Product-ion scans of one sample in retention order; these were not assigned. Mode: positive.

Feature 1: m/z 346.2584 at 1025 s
60.0466 ... 0.584
67.0543 ... 0.091
83.0878 ... 0.068
91.0565 ... 0.212
98.9860 ... 0.147
107.0890 ... 0.038
139.1087 ... 0.131
155.1089 ... 0.046
160.1380 ... 0.188
216.0979 ... 0.109
225.0049 ... 0.111
232.1535 ... 0.169
328.1484 ... 0.403
329.0846 ... 0.067
346.2619 ... 1.000

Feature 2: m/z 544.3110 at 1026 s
70.0668 ... 0.197
120.0800 ... 0.296
144.1015 ... 0.902
209.0967 ... 0.060
241.1158 ... 0.043
291.1702 ... 1.000
295.2022 ... 0.071
499.2137 ... 0.031
499.2541 ... 0.821
544.3030 ... 0.129

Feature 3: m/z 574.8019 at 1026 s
70.0633 ... 0.038
86.0984 ... 0.202
181.0950 ... 0.309
199.1137 ... 0.389
263.1411 ... 0.388
294.1920 ... 0.039
355.1413 ... 0.130
355.1593 ... 0.714
360.1870 ... 1.000
435.2450 ... 0.048
435.2720 ... 0.455
470.2275 ... 0.050

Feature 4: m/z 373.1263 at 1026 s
73.0484 ... 0.293
109.0600 ... 0.109
137.0615 ... 0.306
160.0548 ... 0.180
168.0630 ... 0.136
175.0764 ... 0.297
219.0636 ... 0.310
231.0762 ... 0.114
250.9771 ... 0.166
251.9618 ... 0.178
252.9630 ... 0.356
266.9984 ... 0.219
267.9899 ... 0.245
268.9992 ... 1.000
270.9863 ... 0.123
271.0970 ... 0.357
283.0483 ... 0.126
357.0593 ... 0.141

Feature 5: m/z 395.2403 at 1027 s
67.0580 ... 0.028
72.0827 ... 0.087
142.0754 ... 0.061
175.0732 ... 0.068
193.0983 ... 0.047
201.0904 ... 0.097
201.1194 ... 0.024
271.1621 ... 0.126
271.1808 ... 0.070
342.2352 ... 0.126
342.2509 ... 0.032
359.2599 ... 0.355
359.2726 ... 0.065
377.2809 ... 0.397
395.2348 ... 1.000

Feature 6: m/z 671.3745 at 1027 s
316.1207 ... 0.022
316.1333 ... 0.011
329.1518 ... 0.049
348.1518 ... 0.011
415.2339 ... 0.025
461.2381 ... 0.052
463.1981 ... 0.052
557.3108 ... 0.014
558.2890 ... 0.286
671.3677 ... 1.000

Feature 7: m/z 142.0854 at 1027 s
52.9420 ... 0.085
55.9369 ... 1.000
56.9445 ... 0.937
68.9400 ... 0.097
71.0859 ... 0.033
71.9292 ... 0.248
72.9449 ... 0.433

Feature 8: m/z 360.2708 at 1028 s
86.1023 ... 0.047
91.0528 ... 0.437
101.0245 ... 0.153
119.0541 ... 0.167
127.0528 ... 0.057
134.8867 ... 0.177
141.0713 ... 0.060
151.0748 ... 1.000
211.0787 ... 0.591
221.0950 ... 0.151
247.0189 ... 0.240
289.1689 ... 0.086
325.2045 ... 0.275

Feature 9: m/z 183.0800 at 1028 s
50.0201 ... 0.290
55.9376 ... 0.577
56.9439 ... 1.000
72.9377 ... 0.428
77.0375 ... 0.492
80.9783 ... 0.164
97.9656 ... 0.556
115.0521 ... 0.650
126.0440 ... 0.170
127.0498 ... 0.103
128.0680 ... 0.137
139.0513 ... 0.287
152.0625 ... 0.243
153.0657 ... 0.357
154.0807 ... 0.113
155.0834 ... 0.151
168.0522 ... 0.158
168.0595 ... 0.197

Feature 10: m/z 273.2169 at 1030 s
55.9369 ... 0.065
69.0746 ... 0.180
86.0985 ... 1.000
128.0626 ... 0.098
137.0579 ... 0.304
153.0645 ... 0.054
159.1172 ... 0.164
160.1338 ... 0.438

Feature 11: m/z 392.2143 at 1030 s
71.0886 ... 0.065
120.0865 ... 0.170
148.0722 ... 0.142
149.0215 ... 1.000
150.0235 ... 0.450
167.0401 ... 0.100
346.1559 ... 0.162
346.2049 ... 0.072
392.2175 ... 0.230

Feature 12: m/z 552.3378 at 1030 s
70.0675 ... 0.147
183.1472 ... 0.359
211.1428 ... 0.255
277.1227 ... 0.050
324.2224 ... 0.045
534.1880 ... 0.070
552.3340 ... 1.000

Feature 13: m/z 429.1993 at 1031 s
72.0829 ... 0.297
121.0701 ... 0.141
136.0770 ... 0.225
220.1324 ... 1.000
248.1263 ... 0.253
294.0919 ... 0.220
383.1642 ... 0.377
383.1877 ... 0.188
411.1740 ... 0.065

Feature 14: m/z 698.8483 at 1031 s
70.0693 ... 0.065
120.0838 ... 0.043
217.1358 ... 0.057
257.1331 ... 0.062
263.1349 ... 0.398
314.1840 ... 0.034
360.1957 ... 1.000
429.2072 ... 0.080
557.2722 ... 0.046
566.2946 ... 0.062
619.2946 ... 0.097
685.3201 ... 0.051

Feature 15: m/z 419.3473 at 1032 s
145.0667 ... 0.137
149.0233 ... 0.464
167.0709 ... 0.312
173.0602 ... 0.328
202.0724 ... 0.200
205.0848 ... 0.403
208.0527 ... 0.181
217.0861 ... 0.411
238.1791 ... 0.266
269.0769 ... 0.216
282.0859 ... 0.174
315.0867 ... 0.800
319.0988 ... 0.155
320.2615 ... 0.218
330.1138 ... 1.000
343.1180 ... 0.182
351.1252 ... 0.191
383.1531 ... 0.407

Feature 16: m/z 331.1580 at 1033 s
55.0602 ... 0.078
67.0546 ... 0.069
80.9738 ... 0.133
91.0569 ... 0.040
98.9848 ... 0.263
137.0623 ... 0.074
159.0790 ... 0.053
172.0798 ... 0.083
199.0624 ... 0.060
215.0276 ... 0.093
271.1309 ... 0.418
274.1330 ... 0.105
274.1505 ... 0.070
283.1173 ... 0.036
284.1595 ... 0.142
285.1894 ... 0.214
313.0421 ... 0.150
331.1588 ... 1.000

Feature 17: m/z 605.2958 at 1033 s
70.0699 ... 0.500
144.1089 ... 0.508
147.0488 ... 0.128
226.1091 ... 0.636
278.1385 ... 0.529
387.1172 ... 0.624
446.2543 ... 0.670
559.2014 ... 0.250
559.3032 ... 1.000
569.2328 ... 0.505

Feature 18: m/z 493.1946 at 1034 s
201.0885 ... 0.028
288.1080 ... 0.068
343.1301 ... 0.055
447.1820 ... 0.126
475.1995 ... 0.043
493.1959 ... 1.000

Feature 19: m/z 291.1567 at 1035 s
67.0575 ... 0.209
77.0359 ... 0.671
79.0556 ... 0.680
131.0924 ... 0.583
133.1069 ... 0.588
141.0714 ... 0.908
161.0958 ... 0.970
171.0853 ... 1.000
171.1167 ... 0.333
273.1595 ... 0.421

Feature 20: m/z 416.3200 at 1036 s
72.0823 ... 0.920
86.0983 ... 0.325
95.0829 ... 0.512
97.0665 ... 0.345
111.0477 ... 0.277
131.0443 ... 0.401
153.0994 ... 0.325
195.1423 ... 0.367
235.1249 ... 0.537
240.1584 ... 0.611
245.2002 ... 0.548
258.1759 ... 0.703
273.2038 ... 0.434
344.2655 ... 0.975
362.2829 ... 1.000
362.3113 ... 0.333
398.3207 ... 0.524
416.3205 ... 0.179

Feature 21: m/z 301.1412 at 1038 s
55.0570 ... 0.830
86.0951 ... 0.519
97.0710 ... 0.827
105.0729 ... 0.287
142.0738 ... 1.000
149.0923 ... 0.342

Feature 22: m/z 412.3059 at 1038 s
81.0658 ... 0.011
84.0852 ... 0.023
244.0986 ... 0.040
262.1805 ... 0.144
282.2159 ... 0.128
412.3063 ... 1.000

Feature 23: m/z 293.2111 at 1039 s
55.0588 ... 0.216
79.0535 ... 0.324
80.0556 ... 0.174
81.0766 ... 0.175
91.0580 ... 0.348
119.0887 ... 0.212
122.0932 ... 0.215
132.0837 ... 1.000
133.1068 ... 0.280
133.9859 ... 0.112
149.0242 ... 0.297
150.0778 ... 0.179
150.0999 ... 0.149
151.1100 ... 0.179
159.1092 ... 0.123
191.1052 ... 0.134
201.0454 ... 0.207
275.2049 ... 0.242

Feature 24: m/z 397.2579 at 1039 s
132.0871 ... 0.008
147.0777 ... 0.008
187.1016 ... 0.038
240.9262 ... 0.032
241.0653 ... 0.043
361.2869 ... 0.078
379.2276 ... 0.013
379.3046 ... 0.080
397.2525 ... 1.000

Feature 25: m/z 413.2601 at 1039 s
301.1470 ... 0.120
338.0748 ... 0.095
349.0795 ... 0.032
349.1547 ... 0.065
413.2582 ... 1.000

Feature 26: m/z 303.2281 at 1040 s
71.0502 ... 0.113
72.9361 ... 0.115
86.0978 ... 0.851
91.0559 ... 0.427
99.0432 ... 1.000
107.0887 ... 0.069
110.0635 ... 0.446
145.0787 ... 0.054
160.1327 ... 0.789
184.1353 ... 0.790
240.1577 ... 0.936
258.1613 ... 0.503
268.1619 ... 0.147

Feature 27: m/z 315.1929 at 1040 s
56.9468 ... 0.148
70.0663 ... 0.492
72.9385 ... 0.167
86.1007 ... 1.000
156.0973 ... 0.490
282.0450 ... 0.329

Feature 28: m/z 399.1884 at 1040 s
137.1110 ... 0.492
161.0071 ... 0.266
189.0544 ... 0.577
206.1074 ... 0.904
252.1229 ... 1.000
352.9861 ... 0.789
363.3031 ... 0.800
364.2842 ... 0.601
364.2991 ... 0.200
381.1345 ... 0.615

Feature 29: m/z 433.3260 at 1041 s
70.0703 ... 0.090
81.0722 ... 0.039
133.1012 ... 0.017
335.2123 ... 0.224
415.3129 ... 0.205
415.3316 ... 0.176
433.3288 ... 1.000

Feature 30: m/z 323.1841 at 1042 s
55.0565 ... 0.146
91.0605 ... 0.125
95.0839 ... 0.240
105.0607 ... 0.135
133.0996 ... 0.114
156.0922 ... 0.082
157.1068 ... 0.123
159.0728 ... 0.124
163.1110 ... 0.209
189.1264 ... 0.090
199.1143 ... 0.185
203.1405 ... 0.210
213.1600 ... 0.240
217.1188 ... 0.145
235.1749 ... 0.201
241.1674 ... 0.153
305.1761 ... 1.000
323.1840 ... 0.413

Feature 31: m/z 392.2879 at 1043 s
81.0722 ... 0.049
86.0939 ... 0.085
149.0235 ... 1.000
150.0250 ... 0.827
165.0852 ... 0.047
168.0504 ... 0.095
183.1338 ... 0.074
191.0819 ... 0.101
339.2463 ... 0.034

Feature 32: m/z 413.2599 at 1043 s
57.0753 ... 0.071
70.0675 ... 0.059
72.0866 ... 0.060
81.0690 ... 0.042
119.0804 ... 0.026
131.0908 ... 0.108
255.1622 ... 0.075
359.2810 ... 0.045
413.2604 ... 1.000

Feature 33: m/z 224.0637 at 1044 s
73.0489 ... 0.072
91.0549 ... 0.035
120.0005 ... 0.079
133.0076 ... 0.056
134.0200 ... 0.049
161.9559 ... 0.108
163.9687 ... 0.093
165.9803 ... 0.047
176.9747 ... 0.064
191.0002 ... 0.167
192.0033 ... 1.000
207.0224 ... 0.052
208.0328 ... 0.971

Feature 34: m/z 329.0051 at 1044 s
67.0581 ... 0.099
80.9763 ... 0.054
91.0522 ... 0.317
98.9841 ... 1.000
107.0868 ... 0.125
123.0704 ... 0.067
145.0992 ... 0.036
172.8592 ... 0.159
174.9865 ... 0.080
176.9870 ... 0.040
178.0804 ... 0.161
275.2060 ... 0.150

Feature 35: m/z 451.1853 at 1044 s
166.0703 ... 0.160
231.0903 ... 0.567
251.0869 ... 0.394
261.0902 ... 0.602
261.1140 ... 0.402
279.0797 ... 0.830
289.1055 ... 0.845
321.0733 ... 0.445
393.1299 ... 0.739
405.1732 ... 1.000
405.2101 ... 0.500
407.1727 ... 0.502
433.1571 ... 0.259

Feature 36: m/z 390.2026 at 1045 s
84.0522 ... 0.032
86.1004 ... 0.262
120.0796 ... 1.000
137.1300 ... 0.124
166.0851 ... 0.951
176.0906 ... 0.047
197.1255 ... 0.768
252.9532 ... 0.112
267.9991 ... 0.173
268.9917 ... 0.955
283.0463 ... 0.059
301.2120 ... 0.061
310.1090 ... 0.186
319.2212 ... 0.189
331.0807 ... 0.128
357.0731 ... 0.567
357.0935 ... 0.200

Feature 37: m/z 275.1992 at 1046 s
55.9396 ... 0.049
56.9650 ... 0.049
67.0581 ... 0.267
105.0665 ... 0.134
107.0839 ... 0.270
115.0547 ... 0.280
116.0605 ... 0.281
117.0715 ... 0.212
129.0667 ... 1.000
144.0539 ... 0.235
163.0687 ... 0.083
201.0426 ... 0.185
201.0556 ... 0.092
202.0539 ... 0.278
203.0768 ... 0.186

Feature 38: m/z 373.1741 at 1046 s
73.0479 ... 0.348
74.0477 ... 0.053
134.9852 ... 0.071
137.0648 ... 0.048
250.9642 ... 0.242
250.9882 ... 0.226
252.9659 ... 0.600
256.1257 ... 0.326
266.9936 ... 0.200
267.0204 ... 0.233
268.0003 ... 0.300
268.9978 ... 1.000
281.0447 ... 0.171
283.0522 ... 0.274
284.1074 ... 0.137
302.1263 ... 0.106
302.1402 ... 0.106
357.0632 ... 0.809

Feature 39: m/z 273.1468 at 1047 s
139.0546 ... 0.056
152.0629 ... 0.125
165.0669 ... 0.061
166.0775 ... 0.052
167.0748 ... 0.035
181.0692 ... 0.050
202.0673 ... 0.106
204.0784 ... 0.029
216.0851 ... 0.080
242.0952 ... 0.032
243.1003 ... 0.084
244.1095 ... 0.263
245.1118 ... 0.064
255.0933 ... 0.032
257.1148 ... 0.216
257.1290 ... 0.054
271.1309 ... 0.100
273.1459 ... 1.000

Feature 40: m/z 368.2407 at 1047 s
91.0501 ... 0.166
130.0578 ... 0.050
146.1021 ... 0.157
163.0811 ... 0.166
169.1002 ... 0.226
314.2247 ... 0.115
314.2355 ... 0.231
368.2356 ... 1.000

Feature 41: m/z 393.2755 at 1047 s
70.0645 ... 0.361
105.0664 ... 0.442
149.0226 ... 1.000
175.0658 ... 0.114
209.0364 ... 0.498
375.0891 ... 0.501
375.1232 ... 0.668

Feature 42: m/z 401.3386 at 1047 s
91.0555 ... 0.333
121.0675 ... 0.576
173.0577 ... 0.459
179.0275 ... 0.933
225.1911 ... 0.524
243.2010 ... 0.272
355.1318 ... 0.657
365.3112 ... 1.000

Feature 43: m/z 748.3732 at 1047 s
279.1207 ... 1.000
280.1309 ... 0.334
442.2641 ... 0.839

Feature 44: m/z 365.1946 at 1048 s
138.0596 ... 0.070
181.0589 ... 0.040
279.1607 ... 0.346
319.1631 ... 0.026
319.1997 ... 0.106
365.1906 ... 1.000

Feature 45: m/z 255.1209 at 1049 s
71.9530 ... 0.159
72.9397 ... 0.240
77.0385 ... 0.370
79.0579 ... 0.271
91.0562 ... 0.134
103.0574 ... 0.143
107.0469 ... 0.388
113.9620 ... 0.150
115.0600 ... 0.050
123.0515 ... 0.364
124.9862 ... 0.105
135.0761 ... 0.327
163.0749 ... 0.240
167.0690 ... 1.000

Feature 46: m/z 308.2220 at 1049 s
94.0650 ... 0.045
122.0605 ... 0.198
123.0692 ... 0.066
135.0699 ... 0.027
136.0758 ... 0.179
162.0904 ... 0.030
178.1226 ... 0.029
179.1287 ... 0.119
190.1206 ... 0.043
192.1390 ... 0.111
206.1514 ... 0.043
262.2167 ... 0.199
290.2112 ... 0.844
308.2193 ... 1.000

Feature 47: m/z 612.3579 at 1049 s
97.0300 ... 0.579
155.1067 ... 0.732
221.0835 ... 0.437
229.0706 ... 0.445
267.9935 ... 0.481
269.0035 ... 0.820
281.0498 ... 0.690
282.0510 ... 0.494
283.0469 ... 0.593
287.1530 ... 0.797
355.0773 ... 0.332
356.0580 ... 0.555
357.0692 ... 1.000
357.1493 ... 0.333
386.9548 ... 0.463
594.3103 ... 0.430
595.1604 ... 0.430
612.3590 ... 0.873

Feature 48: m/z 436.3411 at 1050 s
71.0865 ... 0.173
124.0368 ... 1.000
129.0716 ... 0.058
149.0253 ... 0.691

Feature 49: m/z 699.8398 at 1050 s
70.0676 ... 0.102
217.1261 ... 0.120
263.1344 ... 0.224
360.1892 ... 1.000
361.1834 ... 0.278
538.3016 ... 0.113
539.3132 ... 0.151
540.2443 ... 0.076
559.2736 ... 0.077
567.3048 ... 0.116

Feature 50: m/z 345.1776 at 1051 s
69.0745 ... 0.102
79.0568 ... 0.055
81.0689 ... 0.110
86.0997 ... 0.057
93.0731 ... 0.237
125.0571 ... 0.274
131.0882 ... 0.211
152.1048 ... 0.454
186.0950 ... 1.000
291.1942 ... 0.419
328.0636 ... 0.111
345.1728 ... 0.342

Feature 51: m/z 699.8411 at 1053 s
181.0485 ... 0.053
210.0989 ... 0.077
263.1380 ... 0.279
264.1513 ... 0.193
314.1977 ... 0.035
360.1916 ... 1.000
361.1958 ... 0.251
412.2117 ... 0.054
566.3022 ... 0.142
567.2855 ... 0.126
588.2623 ... 0.064
685.3262 ... 0.069
686.3093 ... 0.139
687.3134 ... 0.104

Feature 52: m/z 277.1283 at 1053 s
57.0721 ... 0.110
68.9986 ... 0.317
95.0846 ... 0.035
105.0766 ... 0.149
111.0097 ... 0.077
115.0377 ... 0.643
118.0668 ... 0.158
129.0146 ... 0.083
133.1012 ... 0.042
139.0050 ... 0.257
157.0481 ... 1.000
231.1502 ... 0.166
235.1724 ... 0.223

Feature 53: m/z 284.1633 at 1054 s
77.0371 ... 0.042
81.0322 ... 0.171
81.0368 ... 0.171
91.0546 ... 0.586
115.0509 ... 0.051
128.0585 ... 0.322
129.0125 ... 0.243
136.1087 ... 0.221
155.0830 ... 0.532
175.1014 ... 0.063
183.0780 ... 0.578
225.0176 ... 0.498
284.1598 ... 1.000

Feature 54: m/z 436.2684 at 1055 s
79.0531 ... 0.073
83.0821 ... 0.037
97.1071 ... 0.040
124.0397 ... 1.000
139.1113 ... 0.064
161.1308 ... 0.035
277.2115 ... 0.205

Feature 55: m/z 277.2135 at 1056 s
69.0024 ... 0.234
91.0548 ... 0.045
111.0082 ... 0.346
115.0384 ... 0.479
118.0704 ... 0.077
129.0197 ... 0.320
138.9989 ... 0.166
144.0717 ... 0.226
157.0508 ... 0.854
161.0932 ... 0.119
175.0855 ... 0.249
179.1149 ... 0.189
231.1537 ... 1.000

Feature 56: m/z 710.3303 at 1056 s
263.1214 ... 0.427
263.1340 ... 0.142
360.1856 ... 1.000
620.2451 ... 0.875

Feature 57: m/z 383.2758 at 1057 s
109.0623 ... 0.034
167.0721 ... 0.014
223.0573 ... 0.065
291.0778 ... 0.018
365.1120 ... 0.021
383.2740 ... 1.000

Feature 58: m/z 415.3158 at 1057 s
67.0571 ... 0.238
69.0705 ... 0.054
70.0629 ... 0.243
72.0789 ... 0.192
171.0826 ... 0.169
239.1706 ... 0.499
240.1581 ... 1.000
255.1716 ... 0.619
257.1815 ... 0.155
257.1940 ... 0.311
344.2437 ... 0.240
361.2780 ... 0.245
397.2964 ... 0.386
397.3188 ... 0.386
415.3177 ... 0.789

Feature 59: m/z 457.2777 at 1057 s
86.0975 ... 0.097
143.0742 ... 0.187
154.0658 ... 0.172
154.0877 ... 0.129
156.0833 ... 0.434
158.0960 ... 1.000
159.0897 ... 0.088
170.0614 ... 0.091
182.0877 ... 0.094
185.1059 ... 0.850
196.0741 ... 0.340
213.0914 ... 0.203
253.1609 ... 0.166
298.1853 ... 0.480
309.1654 ... 0.366
411.1967 ... 0.211
411.2296 ... 0.141
439.3119 ... 0.218

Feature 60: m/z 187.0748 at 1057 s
55.9368 ... 1.000
56.9447 ... 0.278
67.0609 ... 0.040
71.9294 ... 0.062
72.9365 ... 0.440
144.0573 ... 0.177
169.0608 ... 0.064

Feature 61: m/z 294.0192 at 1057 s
56.9447 ... 0.055
69.0007 ... 0.241
91.0535 ... 0.208
100.9324 ... 0.365
115.0418 ... 0.234
118.9395 ... 0.158
157.0467 ... 1.000
219.9676 ... 0.215
276.1322 ... 0.121

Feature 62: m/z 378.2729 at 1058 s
72.0827 ... 0.018
110.0922 ... 0.066
151.1218 ... 0.333
322.1364 ... 0.100
332.2545 ... 0.038
332.2745 ... 0.025
378.2746 ... 1.000

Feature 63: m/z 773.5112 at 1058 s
270.1822 ... 0.719
294.1860 ... 1.000

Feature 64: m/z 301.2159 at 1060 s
72.0818 ... 0.139
131.0827 ... 0.935
137.1020 ... 0.191
145.0924 ... 0.590
185.1257 ... 1.000
191.0449 ... 0.903
209.1325 ... 0.473
211.0491 ... 0.949
245.0765 ... 0.512
255.1723 ... 0.261

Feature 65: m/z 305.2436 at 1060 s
98.9748 ... 0.056
105.0709 ... 0.046
121.0984 ... 0.111
137.0929 ... 0.052
145.0975 ... 0.040
175.0725 ... 0.133
178.0635 ... 0.060
203.0696 ... 0.167
203.0838 ... 0.048
204.0803 ... 0.563
205.0757 ... 0.048
229.0770 ... 0.338
230.0867 ... 0.767
231.0914 ... 0.575
258.0871 ... 0.269
259.0854 ... 1.000
287.0864 ... 0.132
287.1945 ... 0.132

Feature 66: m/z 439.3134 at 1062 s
375.1602 ... 0.031
379.2491 ... 0.124
439.3108 ... 1.000

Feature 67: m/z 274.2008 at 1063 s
77.0357 ... 0.084
77.0489 ... 0.061
128.0611 ... 0.079
171.0354 ... 0.377
173.0486 ... 0.150
173.0571 ... 0.046
201.0450 ... 1.000

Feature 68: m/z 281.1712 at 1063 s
67.0529 ... 0.033
148.9046 ... 0.146
149.0235 ... 0.146
150.0321 ... 0.832
151.0257 ... 1.000
248.9838 ... 0.189
249.0038 ... 0.063
281.1753 ... 0.603

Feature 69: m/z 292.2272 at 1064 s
79.0555 ... 0.030
106.0676 ... 0.035
107.0756 ... 0.071
120.0800 ... 0.237
121.0861 ... 0.038
134.0976 ... 0.059
163.1284 ... 0.022
176.1424 ... 0.106
190.1611 ... 0.047
218.1899 ... 0.034
233.1069 ... 0.052
246.2211 ... 0.170
274.2184 ... 0.660
292.2249 ... 1.000

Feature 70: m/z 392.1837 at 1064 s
69.0734 ... 0.046
80.0278 ... 0.050
149.0237 ... 0.632
150.0251 ... 0.212
167.0324 ... 0.054
168.0320 ... 0.036
177.0967 ... 0.074
234.0938 ... 0.212
259.1473 ... 0.089
263.0938 ... 0.495
278.1250 ... 0.069
321.2397 ... 0.149
377.1520 ... 0.081
377.1633 ... 0.135
392.1882 ... 1.000

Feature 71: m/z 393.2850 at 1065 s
55.0546 ... 0.208
57.0720 ... 0.212
81.0731 ... 0.126
95.0481 ... 0.820
105.0693 ... 0.144
109.0667 ... 0.586
149.0234 ... 0.514
149.1319 ... 0.899
150.0219 ... 0.773
151.1196 ... 0.345
159.1217 ... 0.177
175.0808 ... 0.278
205.1777 ... 0.402
205.2005 ... 0.251
251.1971 ... 1.000
321.2424 ... 0.566
375.2204 ... 0.136
393.2866 ... 0.556

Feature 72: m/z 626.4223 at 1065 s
185.1311 ... 0.031
199.1749 ... 0.065
215.1394 ... 0.011
298.2263 ... 0.107
311.1972 ... 0.054
329.2010 ... 0.126
381.2682 ... 0.030
399.2762 ... 0.046
424.2886 ... 0.016
513.3694 ... 0.052
608.4081 ... 0.228
626.4272 ... 1.000

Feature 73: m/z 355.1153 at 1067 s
70.0669 ... 0.175
73.0499 ... 0.375
86.0989 ... 0.252
99.0478 ... 0.208
122.0291 ... 0.138
133.0988 ... 0.096
137.0586 ... 1.000
144.1037 ... 0.451
145.1026 ... 0.050
152.0579 ... 0.103
165.0697 ... 0.429
175.0855 ... 0.111
181.1131 ... 0.056
183.0717 ... 0.113
202.9732 ... 0.178
231.0711 ... 0.190
250.9617 ... 0.529
266.9999 ... 0.273

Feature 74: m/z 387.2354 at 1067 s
189.0517 ... 0.135
222.1057 ... 0.585
288.1092 ... 1.000
288.1321 ... 0.333

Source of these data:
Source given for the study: vinegar
Instrument: Agilent 5977B,  TripleTOF5600
Run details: material: commercial vinegar
Project: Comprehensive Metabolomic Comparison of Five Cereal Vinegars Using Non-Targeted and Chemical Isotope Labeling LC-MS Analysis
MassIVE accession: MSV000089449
